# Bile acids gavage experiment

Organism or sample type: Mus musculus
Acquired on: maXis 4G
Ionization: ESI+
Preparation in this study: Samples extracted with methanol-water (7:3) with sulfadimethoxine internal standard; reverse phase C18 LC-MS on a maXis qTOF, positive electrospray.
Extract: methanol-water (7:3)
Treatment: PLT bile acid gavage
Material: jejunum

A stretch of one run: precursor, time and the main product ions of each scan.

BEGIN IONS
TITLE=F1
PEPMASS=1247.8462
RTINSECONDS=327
373.2728 59
374.2755 55
426.3214 192
427.3205 109
431.2743 407
432.2803 102
449.2859 43
817.5827 146
818.5892 146
819.5848 105
834.6115 42
835.6172 66
836.6107 55
839.5647 999
840.5674 535
841.5664 151
855.5406 84
856.5251 41
END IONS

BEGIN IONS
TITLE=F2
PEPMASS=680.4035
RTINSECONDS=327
337.2469 48
355.2616 999
356.2650 203
373.2716 632
374.2758 227
375.2781 41
391.2842 54
465.2473 48
623.4095 58
623.9024 45
632.4106 163
632.9127 122
633.4146 69
END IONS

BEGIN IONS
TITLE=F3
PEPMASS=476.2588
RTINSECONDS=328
355.2617 999
356.2648 268
357.2649 54
373.2703 86
447.2389 259
448.2455 60
465.2494 556
466.2534 136
END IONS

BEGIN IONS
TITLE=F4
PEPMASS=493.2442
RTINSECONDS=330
79.0577 44
123.0437 44
129.0720 47
138.1000 49
145.1037 58
184.0737 58
195.0588 50
199.1410 69
227.1790 71
287.1187 53
341.1686 51
355.2662 150
356.2710 70
367.1850 49
391.0257 43
393.2106 72
399.2364 50
402.7210 49
411.2228 80
412.2181 67
429.2289 416
431.2725 330
431.8195 50
432.2766 59
445.2079 44
447.2456 595
448.2498 133
449.2501 78
449.2955 51
465.2520 999
466.2548 200
475.3225 45
481.2492 57
483.2582 234
484.2748 106
491.2220 44
END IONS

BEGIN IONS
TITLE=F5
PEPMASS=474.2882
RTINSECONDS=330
337.2547 49
355.2622 999
356.2641 207
357.2723 45
373.2684 64
431.2752 243
432.2796 67
447.2379 221
448.2455 64
465.2514 681
466.2553 109
END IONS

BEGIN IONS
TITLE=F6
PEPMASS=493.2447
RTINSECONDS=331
86.1056 84
107.0852 71
149.1215 56
175.1589 60
177.0489 59
181.0290 62
184.0807 59
209.1234 75
213.1240 56
215.1474 57
216.1851 71
227.1158 59
238.0011 56
254.2096 60
295.1612 55
333.1702 113
339.1436 67
355.2658 139
393.2055 63
411.2194 149
411.7009 80
412.2292 138
412.8224 64
429.2282 277
431.2823 142
432.2637 87
447.2396 701
448.2356 105
449.2459 84
449.2939 63
464.2320 56
465.2456 999
466.2476 178
481.2348 67
483.2699 202
484.2646 183
END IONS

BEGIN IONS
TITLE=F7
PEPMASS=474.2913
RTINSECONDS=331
355.2627 999
356.2647 231
373.2726 59
431.2779 276
432.2807 88
447.2419 189
448.2443 43
465.2496 588
466.2543 106
END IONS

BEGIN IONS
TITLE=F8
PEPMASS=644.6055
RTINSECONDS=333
118.9826 243
123.0502 256
133.0639 243
147.1156 248
149.1346 307
153.0770 252
185.1622 303
201.1709 252
207.1408 354
215.1442 999
216.1501 418
217.1375 248
233.1552 273
242.1426 363
249.1494 286
281.1343 252
310.2648 243
355.2649 662
356.2617 393
358.2852 423
378.2094 256
397.3122 376
431.2817 529
448.1670 363
454.3438 260
466.3710 265
497.3148 260
545.3202 294
554.2225 312
554.2567 418
560.2907 286
580.3909 269
588.3977 290
599.2773 316
608.9700 290
641.3549 354
END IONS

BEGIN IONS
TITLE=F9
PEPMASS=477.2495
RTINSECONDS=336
95.0697 80
107.0905 64
133.1094 72
149.1354 127
187.1443 64
191.0996 59
224.1107 61
261.1007 82
326.1400 62
353.2407 76
355.2643 999
356.2684 318
357.2685 147
366.2942 67
376.0494 66
395.2277 158
401.6996 60
411.2227 116
412.2335 123
413.2470 167
415.2354 67
429.2373 372
430.2336 75
431.2028 113
431.2455 637
432.2546 290
433.2744 67
447.2393 416
448.2418 192
449.2543 719
450.2303 108
450.2635 335
465.2506 476
466.2402 101
466.2665 144
467.2667 114
END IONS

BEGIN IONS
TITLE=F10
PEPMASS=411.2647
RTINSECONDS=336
85.0360 72
107.0786 65
133.1031 95
147.1150 85
149.1015 63
161.1368 53
175.1504 68
190.9646 55
199.1476 94
217.0582 82
221.1524 64
281.1432 59
314.2141 52
318.0505 51
337.2179 52
339.3104 70
353.0067 52
355.2625 192
357.2827 64
358.2750 92
375.1645 66
409.1599 365
409.2556 427
411.2679 999
END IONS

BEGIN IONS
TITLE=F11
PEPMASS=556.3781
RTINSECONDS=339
104.1139 62
113.0328 59
126.0241 71
145.0983 71
150.0555 61
157.0753 87
159.1116 93
175.1210 544
176.1272 65
184.0698 112
196.0729 190
210.1428 60
211.1994 66
212.1045 137
212.2060 71
229.1285 62
230.1151 58
237.1060 74
238.0828 112
254.1289 63
255.1086 262
268.2306 62
270.1295 59
272.1342 240
289.1665 105
355.2660 93
388.9118 76
392.8606 70
427.1892 82
445.1966 65
518.2294 69
536.2443 143
537.2213 90
542.3215 77
554.2407 433
556.3838 999
END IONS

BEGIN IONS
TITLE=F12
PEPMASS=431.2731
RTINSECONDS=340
80.0560 35
91.0607 25
119.0915 60
120.0892 30
135.0778 27
137.0471 37
141.1328 27
146.0675 25
147.1214 37
159.1165 46
161.1281 37
184.1211 36
200.1150 26
202.1079 27
215.1760 47
223.0083 27
230.0829 28
231.1244 28
232.1495 30
246.9082 24
250.1731 23
261.1754 30
267.0806 26
271.1743 33
279.1125 26
308.8674 30
309.1680 25
320.1224 28
355.2614 29
357.2662 41
361.2312 25
394.2051 25
411.2386 27
413.3045 37
429.2572 166
431.2738 999
END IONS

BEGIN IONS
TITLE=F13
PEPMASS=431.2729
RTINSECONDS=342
96.0933 26
98.9762 27
133.0991 34
137.0473 63
143.0872 37
145.1030 25
157.1034 51
161.1371 36
171.1222 27
175.1482 26
181.0784 30
195.1127 33
198.0874 30
199.1507 65
202.0762 26
209.1035 50
230.1186 41
253.1953 31
255.2031 24
256.2013 24
265.1463 28
271.0840 25
291.0468 24
291.2299 29
301.2185 28
304.0106 27
315.1689 27
337.0145 26
347.2055 24
351.0846 26
355.2627 51
378.8263 27
401.1275 32
429.2599 193
429.3821 29
431.2728 999
END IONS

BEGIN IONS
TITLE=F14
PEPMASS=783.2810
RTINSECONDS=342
135.0071 55
145.0741 58
185.1607 54
207.1117 50
214.1587 55
240.1339 57
263.1377 58
277.1228 85
287.0703 56
299.1356 94
300.1446 93
309.1205 999
310.1303 110
321.1206 115
322.1243 75
325.0937 49
370.0742 61
386.1587 60
400.1317 51
427.2453 50
447.2599 52
449.2491 69
559.5043 53
565.2870 56
566.0784 69
574.3181 58
606.2444 53
607.2510 225
608.2524 133
609.8112 59
641.2305 124
642.2231 63
701.6525 55
703.9015 53
705.3676 50
757.4283 62
END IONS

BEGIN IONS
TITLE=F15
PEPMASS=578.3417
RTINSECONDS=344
84.0826 16
111.0775 11
166.0836 33
167.0918 15
181.1132 12
185.1365 24
188.0665 67
189.1329 14
213.1609 16
224.1592 12
229.1519 14
230.1134 16
230.1610 21
239.1726 12
280.2026 12
293.2292 12
319.2484 14
320.2519 13
337.2522 45
356.1310 13
413.2655 166
414.2664 51
415.2768 16
431.2776 37
432.2646 13
473.1827 12
483.4337 13
502.3219 13
520.3358 15
538.2555 33
539.2526 22
556.2670 31
560.3351 59
561.3412 35
576.3279 25
578.3443 999
END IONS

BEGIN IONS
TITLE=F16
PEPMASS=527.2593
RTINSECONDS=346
93.0721 51
97.0719 50
123.0443 63
128.0737 49
158.0898 47
169.1808 52
171.1157 72
175.1223 62
180.1071 55
185.0820 66
196.0782 46
241.1268 44
265.1554 52
267.1261 55
279.8305 58
293.1851 44
295.1112 68
307.1335 47
335.1859 56
341.3066 55
350.1620 67
355.2638 49
368.1756 70
370.1763 46
371.2021 79
384.9187 49
390.1752 46
411.1920 86
429.2292 123
431.2749 999
432.2824 255
446.1999 46
449.3007 59
483.2608 55
502.9596 52
522.1643 48
END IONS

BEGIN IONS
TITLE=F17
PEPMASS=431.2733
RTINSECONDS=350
95.0901 38
109.1091 41
110.0747 146
116.0712 53
133.1072 89
135.0026 43
135.1199 42
153.0570 38
157.1122 42
159.1198 70
166.0630 55
175.1180 49
185.1308 47
191.1413 70
198.0919 38
201.0223 54
209.0990 81
213.1595 39
235.1463 41
237.0818 42
237.9326 52
239.0343 42
247.0831 56
251.1444 58
252.0983 48
254.2122 50
276.1626 43
337.2532 44
339.2209 41
353.2149 80
355.2731 56
356.3030 45
371.2096 57
429.2222 69
429.2682 47
431.2760 999
END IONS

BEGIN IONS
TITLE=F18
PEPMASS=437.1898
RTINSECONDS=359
93.0771 29
106.0755 31
120.0926 27
149.0102 25
150.0630 32
158.9942 26
168.0221 27
173.1319 25
180.1037 29
185.1252 30
213.1481 24
217.0426 23
251.0207 30
280.1110 35
284.9482 27
303.0914 27
311.0833 25
324.1209 23
390.2971 25
437.1924 999
END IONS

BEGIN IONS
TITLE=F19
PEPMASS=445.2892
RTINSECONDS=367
105.0742 74
123.0876 37
135.1214 76
147.1201 99
149.1361 74
163.1490 99
168.0946 35
169.0744 39
175.1185 37
177.1278 74
189.1674 44
190.9666 56
193.1219 37
195.1443 38
201.1607 36
207.1486 37
215.1541 36
225.1046 60
247.1723 55
257.2251 36
275.2022 72
289.2112 46
312.9034 38
357.2797 271
358.2795 60
395.2182 64
397.2621 70
398.2738 39
411.2069 70
413.2342 173
431.2470 306
432.2407 72
433.2804 64
434.2807 52
438.2017 39
445.2893 999
END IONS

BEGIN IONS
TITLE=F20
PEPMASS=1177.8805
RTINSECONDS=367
357.2768 999
358.2803 270
375.2879 364
376.2905 97
393.2977 65
785.5923 140
786.5967 78
END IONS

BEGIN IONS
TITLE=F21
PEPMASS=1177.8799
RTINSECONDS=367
357.2768 999
358.2797 306
375.2880 363
376.2916 96
393.3026 57
785.5975 124
786.5922 87
END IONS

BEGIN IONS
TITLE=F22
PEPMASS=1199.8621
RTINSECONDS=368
205.0958 55
357.2775 57
374.2912 43
391.2847 44
413.2645 83
415.2151 103
415.2832 999
416.2812 144
417.2908 66
433.2944 244
434.2929 58
564.3057 86
565.2214 42
781.1094 46
807.5732 176
808.5699 205
1041.8768 55
1078.0938 42
1106.5258 60
1136.6500 45
1149.2013 47
1166.5040 42
END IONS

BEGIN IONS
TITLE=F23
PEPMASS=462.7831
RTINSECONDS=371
104.1131 215
107.0884 59
184.0755 999
240.1059 167
249.1746 71
263.2002 99
267.1394 106
275.1997 102
276.1475 71
311.1901 127
311.2585 62
329.2035 115
339.2632 76
357.2806 842
358.2834 206
395.2260 141
396.3102 82
408.3058 77
413.2366 343
414.2350 127
415.2769 192
419.2127 97
426.3264 243
427.3229 83
429.1743 102
431.1848 69
431.2467 619
432.2480 162
433.2478 86
433.2893 68
444.3320 146
447.1846 174
449.2555 903
450.2567 361
451.2567 60
462.7846 232
END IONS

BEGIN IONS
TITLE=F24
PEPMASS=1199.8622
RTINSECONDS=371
415.2792 821
416.2831 209
433.2911 140
807.5726 999
808.5756 530
809.5783 128
END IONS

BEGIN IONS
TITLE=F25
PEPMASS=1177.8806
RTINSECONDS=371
357.2768 999
358.2799 246
375.2876 483
376.2917 137
393.2971 69
767.5812 96
768.5837 45
785.5900 927
786.5938 479
787.5969 121
END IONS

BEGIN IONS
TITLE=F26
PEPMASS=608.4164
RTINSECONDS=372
357.2766 999
358.2812 246
359.2788 41
449.2527 63
467.2668 62
608.4172 51
END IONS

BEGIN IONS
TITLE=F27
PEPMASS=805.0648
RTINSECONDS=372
357.2769 113
410.3243 57
415.2795 999
416.2838 183
433.2904 182
608.4189 64
608.9211 60
END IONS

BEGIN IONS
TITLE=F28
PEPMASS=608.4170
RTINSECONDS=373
337.2666 79
339.2675 74
357.2775 999
358.2809 255
399.3282 112
431.2328 46
449.2292 57
449.2566 72
467.2755 93
END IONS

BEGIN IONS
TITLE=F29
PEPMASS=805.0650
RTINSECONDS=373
357.2784 137
358.2833 73
410.3280 83
415.2789 999
416.2827 228
433.2911 211
434.2932 49
437.1954 61
END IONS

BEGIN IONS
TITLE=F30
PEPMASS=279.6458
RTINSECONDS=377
86.1021 59
98.9879 48
104.1118 155
112.9937 65
125.0032 260
131.0043 57
136.9321 40
166.0640 52
172.9534 61
181.0257 192
184.0745 999
190.9644 124
198.9704 91
216.9787 240
228.9761 87
240.1001 253
241.1015 52
END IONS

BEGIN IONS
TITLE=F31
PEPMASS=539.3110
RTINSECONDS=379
86.1008 46
104.1133 63
146.9838 687
164.9967 43
184.0753 299
240.1000 118
337.2717 474
359.2502 71
483.2469 999
484.2441 51
539.3117 41
END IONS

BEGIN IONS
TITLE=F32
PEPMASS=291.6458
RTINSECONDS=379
86.1013 108
91.0573 64
97.9697 71
104.1121 255
112.9954 65
125.0031 491
131.0039 75
136.9371 65
149.0130 76
162.9499 63
172.9531 71
180.9607 98
181.0266 254
184.0758 999
185.0774 93
190.9625 117
193.0605 72
198.9671 148
201.0450 109
209.0845 48
210.9648 52
211.0586 56
214.9658 48
216.9792 433
228.9729 43
228.9944 52
229.0749 52
234.9877 65
240.0999 226
258.0427 64
268.0947 49
END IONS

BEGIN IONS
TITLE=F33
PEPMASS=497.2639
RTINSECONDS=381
104.1114 76
184.0749 186
337.2722 182
439.2219 146
457.2297 999
458.2317 64
473.1951 423
474.1978 88
END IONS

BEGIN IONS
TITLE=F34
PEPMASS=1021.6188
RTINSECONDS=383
104.1119 78
184.0730 52
520.3375 999
521.3422 266
522.3406 49
542.3212 170
543.3240 64
544.3358 98
END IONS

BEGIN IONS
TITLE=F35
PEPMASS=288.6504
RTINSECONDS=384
86.1023 223
91.0594 88
95.0911 62
98.9917 88
104.1112 687
105.0732 103
112.9943 97
125.0027 210
136.9342 94
143.0015 64
149.0171 158
162.9491 80
163.0248 79
180.9576 66
181.0101 66
181.0344 74
184.0747 999
185.0547 62
188.9227 72
190.9636 149
192.9603 60
198.9632 62
199.9361 79
200.9474 69
214.9449 167
216.9812 248
228.9768 129
231.9246 62
237.9933 71
240.1005 306
244.0230 66
256.0034 349
257.9974 92
268.9724 104
270.9593 66
274.0126 193
END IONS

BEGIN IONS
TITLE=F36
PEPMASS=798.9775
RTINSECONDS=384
104.1113 964
146.9851 44
184.0732 125
203.0959 44
227.0652 44
269.1493 41
483.2499 136
520.3370 776
521.3417 217
542.3183 999
543.3214 306
544.3444 471
545.3398 71
558.2951 49
566.3311 171
567.3280 100
568.3394 139
569.3699 41
690.2921 43
752.2375 43
798.9879 67
END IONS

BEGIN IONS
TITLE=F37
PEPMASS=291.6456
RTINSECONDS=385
86.0997 119
104.1116 473
105.0738 74
112.9955 157
117.0722 51
125.0039 74
131.0058 97
131.0906 56
136.9336 116
149.0147 98
154.9436 70
162.9504 92
163.0196 43
167.0237 58
172.9572 58
180.9573 41
181.0273 73
184.0743 999
185.0743 69
190.9637 267
192.9549 44
198.9689 200
210.9673 55
216.9774 454
228.9773 222
239.9938 46
240.0947 74
244.0214 59
246.9869 97
254.9969 64
258.0380 81
END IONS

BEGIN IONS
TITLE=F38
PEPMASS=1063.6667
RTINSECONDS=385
104.1106 363
184.0725 138
483.2492 89
484.2494 52
520.3389 999
521.3396 349
534.3434 47
542.3198 967
543.3240 255
544.3375 811
545.3428 206
546.3427 53
566.3245 175
567.3164 48
568.3408 48
590.3140 70
623.4409 52
1061.6587 151
1063.6775 212
END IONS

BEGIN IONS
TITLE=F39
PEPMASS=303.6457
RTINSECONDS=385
95.0866 54
104.1108 282
119.0883 66
125.0050 68
129.9945 52
131.0023 127
135.1250 55
136.9279 76
145.0678 56
154.9397 95
158.0379 66
161.1231 57
162.9505 181
163.0175 69
167.0261 72
172.9515 223
181.0258 134
184.0482 134
184.0744 999
185.0865 76
190.9622 455
192.9577 223
198.9698 69
216.9786 215
228.9789 224
229.9751 69
240.0974 172
242.1073 51
244.0233 77
246.9769 58
254.9930 79
255.0343 51
258.0340 122
261.1181 53
267.0873 58
288.1984 52
END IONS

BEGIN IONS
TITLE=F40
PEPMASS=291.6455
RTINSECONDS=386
79.0597 49
86.1012 50
91.0603 133
95.0940 49
104.1127 427
105.0729 77
107.0882 58
112.9920 46
125.0031 205
131.0043 75
136.9330 153
149.0144 181
154.9382 56
162.9457 127
167.0260 144
172.9540 117
180.9570 47
184.0743 999
190.9640 526
198.9676 175
202.0210 62
208.9584 47
210.9731 86
211.0650 69
215.9942 53
216.9822 347
217.9814 126
228.9774 317
229.9823 50
230.9899 58
232.9708 53
240.1009 126
242.1139 48
244.0287 87
246.9946 64
250.0847 83
END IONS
